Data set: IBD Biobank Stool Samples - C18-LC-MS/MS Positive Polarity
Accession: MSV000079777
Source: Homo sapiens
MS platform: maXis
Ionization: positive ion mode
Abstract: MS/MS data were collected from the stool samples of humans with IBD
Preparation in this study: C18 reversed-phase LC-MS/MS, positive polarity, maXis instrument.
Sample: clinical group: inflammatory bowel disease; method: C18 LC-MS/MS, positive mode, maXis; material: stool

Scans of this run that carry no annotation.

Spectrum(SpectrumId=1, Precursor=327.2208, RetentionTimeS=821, x=[327.220,325.207,261.889,235.891,230.856,220.863,217.880,215.882,210.881,115.961], intensity=[999,137,140,146,119,121,144,163,142,156])

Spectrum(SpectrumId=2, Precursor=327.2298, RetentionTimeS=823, x=[327.231,325.212,261.896,243.888,238.876,235.901,233.900,217.887,210.888,192.873], intensity=[999,168,209,161,183,165,194,136,222,123])

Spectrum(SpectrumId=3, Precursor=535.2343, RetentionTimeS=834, x=[535.234,533.226,453.725,409.717,381.739,363.734,336.746,318.736,308.773,301.158], intensity=[999,197,162,209,213,270,188,420,154,213])

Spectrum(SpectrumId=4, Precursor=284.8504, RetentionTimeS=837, x=[233.853,230.829,228.847,220.825,210.838,202.825,194.827,192.832,116.944,115.940], intensity=[223,315,325,239,617,282,350,999,212,487])

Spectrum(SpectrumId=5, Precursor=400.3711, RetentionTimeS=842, x=[400.373,389.000,352.698,307.174,284.271,277.948,244.072,162.190,134.040,75.956], intensity=[999,104,113,133,147,136,123,111,113,108])

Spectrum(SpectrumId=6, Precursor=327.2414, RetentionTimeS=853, x=[327.243,325.227,251.918,235.905,220.879,215.898,212.889,210.892,204.879,115.968], intensity=[999,252,241,236,255,479,200,178,163,348])

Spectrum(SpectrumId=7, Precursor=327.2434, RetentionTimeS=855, x=[327.243,325.226,245.891,238.892,233.909,230.877,215.898,186.229,126.972,117.962], intensity=[999,179,101,128,140,96,101,92,112,117])

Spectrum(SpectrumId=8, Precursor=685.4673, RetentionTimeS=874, x=[685.469,683.463,671.617,541.366,465.842,427.815,352.093,297.288,259.131,259.109], intensity=[999,121,82,90,85,98,92,100,95,85])

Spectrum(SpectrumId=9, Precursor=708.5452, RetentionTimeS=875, x=[664.487,663.482,609.438,608.422,607.423,552.361,551.357,496.287,495.291,135.088], intensity=[200,675,139,321,999,331,649,362,560,149])

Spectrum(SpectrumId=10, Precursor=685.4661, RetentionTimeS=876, x=[685.467,683.466,441.144,417.098,397.268,373.244,355.817,343.233,158.967,138.005], intensity=[999,102,66,95,66,66,107,69,93,66])

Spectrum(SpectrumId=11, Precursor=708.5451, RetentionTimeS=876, x=[664.488,663.482,609.436,608.429,607.417,552.357,551.353,497.294,496.289,495.290], intensity=[441,751,166,349,999,632,639,203,347,796])

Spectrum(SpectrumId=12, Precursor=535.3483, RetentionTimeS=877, x=[535.348,533.413,471.822,408.803,381.809,364.809,363.795,354.828,336.817,163.159], intensity=[999,232,286,397,405,257,321,222,202,187])

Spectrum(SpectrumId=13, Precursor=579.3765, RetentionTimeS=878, x=[579.378,577.294,517.086,445.163,409.232,345.230,327.242,306.960,297.231,255.068], intensity=[999,121,102,141,109,93,113,98,90,141])

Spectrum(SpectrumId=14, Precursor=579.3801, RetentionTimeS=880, x=[579.383,577.324,443.023,441.300,373.253,370.823,327.244,241.214,158.975,107.970], intensity=[999,103,146,105,142,99,189,115,97,108])

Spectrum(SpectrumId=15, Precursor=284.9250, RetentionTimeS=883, x=[233.913,230.884,220.881,217.896,215.901,202.879,194.877,192.884,117.966,115.972], intensity=[535,349,412,335,999,507,412,591,359,914])

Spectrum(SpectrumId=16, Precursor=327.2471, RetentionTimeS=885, x=[327.247,325.230,245.894,243.900,233.913,220.880,215.900,192.883,117.965,115.968], intensity=[999,214,151,213,183,173,244,134,134,174])

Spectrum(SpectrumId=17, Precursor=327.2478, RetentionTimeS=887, x=[327.247,261.911,243.906,240.892,235.910,233.910,220.877,215.901,210.895,115.969], intensity=[999,250,199,155,198,182,345,207,233,200])

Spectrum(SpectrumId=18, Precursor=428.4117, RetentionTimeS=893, x=[428.413,341.116,301.159,259.137,233.097,216.142,200.049,158.971,133.962,109.083], intensity=[999,84,78,86,79,79,79,79,99,91])

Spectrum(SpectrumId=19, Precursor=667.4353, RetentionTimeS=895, x=[667.440,665.454,619.457,495.280,364.992,327.240,312.943,309.182,303.185,158.973], intensity=[999,134,172,183,177,188,175,158,150,252])

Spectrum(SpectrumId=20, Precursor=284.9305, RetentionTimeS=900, x=[233.916,230.890,220.881,215.902,212.894,210.898,202.881,192.886,116.980,115.969], intensity=[650,491,539,999,326,761,359,758,395,428])

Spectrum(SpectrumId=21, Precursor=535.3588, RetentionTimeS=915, x=[535.359,533.373,532.519,489.839,408.810,363.808,318.818,301.234,157.026,113.009], intensity=[999,152,134,201,203,152,216,138,127,154])

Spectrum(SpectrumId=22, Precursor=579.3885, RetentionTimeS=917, x=[579.385,577.212,455.275,429.197,413.217,343.240,327.253,190.921,187.076,175.018], intensity=[999,137,104,104,110,127,125,123,117,133])

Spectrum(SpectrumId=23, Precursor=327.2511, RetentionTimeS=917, x=[327.251,238.895,230.877,228.913,220.882,215.905,210.899,158.974,118.977,115.971], intensity=[999,184,301,162,256,357,200,204,168,176])

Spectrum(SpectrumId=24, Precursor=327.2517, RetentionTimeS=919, x=[327.254,325.235,240.894,239.893,230.880,220.885,217.900,215.903,192.887,115.971], intensity=[999,200,163,111,131,147,175,126,126,119])

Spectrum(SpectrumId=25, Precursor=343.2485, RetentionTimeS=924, x=[343.251,341.233,302.124,298.256,288.218,287.271,230.190,213.143,176.082,158.983], intensity=[999,242,141,134,125,139,158,139,132,139])

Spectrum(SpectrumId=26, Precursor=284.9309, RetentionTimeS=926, x=[235.910,233.918,230.891,228.913,220.886,215.905,210.899,192.888,116.979,115.972], intensity=[465,673,344,430,385,449,582,756,488,999])

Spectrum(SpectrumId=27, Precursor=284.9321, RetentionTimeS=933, x=[233.916,230.891,228.910,222.880,220.885,215.906,210.901,202.883,194.885,192.889], intensity=[635,428,556,400,678,484,999,705,352,985])

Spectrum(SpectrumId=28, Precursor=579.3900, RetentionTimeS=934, x=[579.391,379.107,359.202,343.248,262.892,227.136,214.093,184.906,170.100,126.955], intensity=[999,126,90,150,102,95,93,99,90,117])

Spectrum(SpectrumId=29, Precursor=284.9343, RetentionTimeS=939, x=[233.921,230.894,228.911,220.886,215.909,210.902,202.886,194.885,192.890,115.972], intensity=[572,358,316,471,575,999,337,358,798,521])

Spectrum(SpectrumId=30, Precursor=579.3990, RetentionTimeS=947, x=[579.399,468.244,455.178,424.331,320.263,267.089,265.147,259.154,255.074,248.100], intensity=[999,98,108,108,109,98,104,97,95,98])
